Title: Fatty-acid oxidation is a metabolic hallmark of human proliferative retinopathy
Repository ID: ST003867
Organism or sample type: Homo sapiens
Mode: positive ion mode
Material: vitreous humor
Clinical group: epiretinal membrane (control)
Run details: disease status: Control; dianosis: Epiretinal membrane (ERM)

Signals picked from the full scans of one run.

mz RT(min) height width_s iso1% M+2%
111.055 6.08 1.2e5 6 - -
261.971 6.08 9.9e4 6 - -
342.140 6.08 9.0e4 2 - -
172.133 6.08 8.4e4 45 - -
87.055 6.09 5.9e5 7 - -
295.151 6.09 5.6e5 4 12 7
103.956 6.09 3.6e5 10 - -
227.175 6.09 3.2e5 3 - -
112.051 6.09 3.1e5 4 - -
463.979 6.09 1.3e5 6 - -
167.048 6.09 1.2e5 5 - -
127.021 6.09 9.9e4 5 - -
148.004 6.09 7.4e5 5 - -
108.011 6.09 3.9e5 5 - -
420.015 6.09 2.4e5 4 - -
162.041 6.09 1.7e5 4 - -
398.033 6.09 1.6e5 4 - -
251.037 6.09 1.6e5 4 - -
258.109 6.09 1.4e5 4 - -
273.019 6.09 1.2e5 3 - -
295.001 6.09 1.2e5 5 - -
326.938 6.09 7.9e4 6 - -
182.190 6.10 5.0e5 4 14 -
316.982 6.10 2.4e5 6 - -
280.090 6.10 1.7e5 3 - -
215.158 6.10 1.5e5 4 - -
441.997 6.10 1.4e5 5 - -
381.079 6.10 1.2e5 5 13 -
327.207 6.10 9.7e4 4 - -
523.048 6.10 9.2e4 5 - -
118.065 6.11 8.5e5 8 - -
101.071 6.11 6.0e5 7 - -
262.238 6.11 1.5e5 5 - -
162.076 6.11 9.9e4 4 - -
445.120 6.11 8.5e4 5 - -
360.150 6.11 8.2e4 7 - -
196.064 6.11 7.7e4 4 - -
327.337 6.12 4.6e5 3 19 -
172.956 6.12 4.0e5 2 - -
184.986 6.12 2.7e5 2 - -
220.968 6.12 1.9e5 7 - -
158.961 6.12 1.7e5 2 - -
139.988 6.12 1.6e5 3 - -
157.170 6.12 1.5e5 9 - -
615.455 6.12 1.4e5 5 78 -
131.930 6.12 1.1e5 4 - -
601.941 6.12 1.0e5 10 - -
295.287 6.12 9.2e4 2 - -
143.959 6.12 8.4e4 3 - -
123.055 6.12 8.4e4 4 - -
169.977 6.12 8.1e4 3 - -
140.996 6.12 7.3e4 4 - -
218.046 6.13 1.0e5 4 - -
117.091 6.13 7.9e4 3 - -
349.110 6.14 3.7e5 7 16 -
300.290 6.15 1.5e5 4 - -
184.170 6.15 1.1e5 3 - -
467.137 6.15 9.4e4 9 - -
416.316 6.16 1.6e5 4 27 -
200.092 6.16 8.9e4 4 - -
313.191 6.16 7.8e4 4 - -
96.044 6.17 1.1e6 4 4 -
83.060 6.17 1.0e6 26 - -
215.139 6.17 1.2e5 5 - -
86.060 6.18 3.3e5 2 - -
244.079 6.18 2.4e5 7 - -
601.440 6.19 1.3e5 5 31 -
258.059 6.19 8.9e4 10 - -
319.957 6.19 8.6e4 7 - -
299.306 6.20 8.0e5 3 19 -
87.055 6.20 5.8e5 28 - -
144.979 6.20 1.4e5 3 - -
114.091 6.21 7.0e5 26 - -
127.073 6.21 3.6e5 4 - -
189.123 6.21 2.4e5 4 - -
246.095 6.21 1.9e5 7 - -
121.966 6.22 1.2e6 6 2 47
187.144 6.22 1.1e6 3 10 -
86.060 6.22 5.6e5 3 - -
150.058 6.22 4.3e5 4 - -
131.962 6.22 2.2e5 6 - -
145.979 6.22 1.7e5 6 - -
187.999 6.22 1.5e5 10 - -
158.190 6.22 1.3e5 4 - -
233.915 6.22 1.3e5 5 - -
214.084 6.22 1.1e5 7 - -
133.960 6.22 8.8e4 6 - -
245.074 6.23 2.9e5 5 10 -
235.913 6.23 1.1e5 5 - -
147.977 6.23 9.0e4 5 - -
189.997 6.23 8.6e4 8 - -
216.196 6.23 8.3e4 5 - -
295.151 6.24 7.9e5 4 13 8
162.041 6.24 1.8e5 4 - -
327.207 6.24 1.8e5 4 20 -
80.948 6.25 3.1e5 23 - -
267.170 6.25 2.4e5 3 14 -
214.095 6.25 1.2e5 20 - -
201.123 6.25 7.9e4 8 - -
432.281 6.26 1.2e6 4 17 -
